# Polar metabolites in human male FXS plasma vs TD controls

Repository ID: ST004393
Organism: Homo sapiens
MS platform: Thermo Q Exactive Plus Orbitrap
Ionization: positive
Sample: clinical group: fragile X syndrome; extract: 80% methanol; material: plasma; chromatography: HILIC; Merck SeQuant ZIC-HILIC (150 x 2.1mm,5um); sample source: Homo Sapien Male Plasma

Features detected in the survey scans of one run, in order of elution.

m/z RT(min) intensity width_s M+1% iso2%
192.113 6.87 1.7e5 63 - -
219.134 6.87 1.0e5 14 - -
164.092 6.87 7.4e4 13 - -
383.217 6.87 6.5e4 9 - -
97.076 6.89 4.4e5 20 - -
416.372 6.89 1.5e5 53 - -
198.079 6.89 1.3e5 17 - -
204.113 6.89 1.0e5 17 - -
130.050 6.89 9.9e4 13 - -
209.092 6.89 8.8e4 14 - -
142.050 6.89 6.2e4 11 - -
228.134 6.89 5.9e4 10 - -
198.123 6.92 1.7e5 31 - -
177.102 6.92 1.6e5 23 - -
197.128 6.92 1.4e5 69 - -
180.087 6.92 8.8e4 9 - -
111.044 6.92 8.8e4 24 - -
192.138 6.92 8.5e4 11 - -
106.099 6.92 7.1e4 10 - -
183.160 6.92 6.6e4 6 - -
271.077 6.94 1.7e5 19 - -
118.082 6.94 1.3e5 13 - -
225.131 6.96 2.5e5 151 - -
216.113 6.96 1.2e5 13 - -
163.086 6.96 1.1e5 17 - -
284.196 6.96 9.9e4 16 - -
147.076 6.96 9.7e4 11 - -
220.133 6.96 8.3e4 6 - -
276.144 6.96 6.8e4 7 - -
137.082 6.96 6.5e4 13 - -
128.954 6.99 1.5e5 11 - -
131.082 6.99 8.7e4 11 - -
219.097 7.01 4.5e5 14 - -
184.181 7.01 1.4e5 34 - -
118.123 7.01 1.1e5 31 - -
132.065 7.01 1.0e5 73 - -
162.180 7.04 4.5e5 6 - -
294.202 7.04 1.7e5 36 - -
200.068 7.06 3.1e5 9 - -
264.191 7.06 1.4e5 36 - -
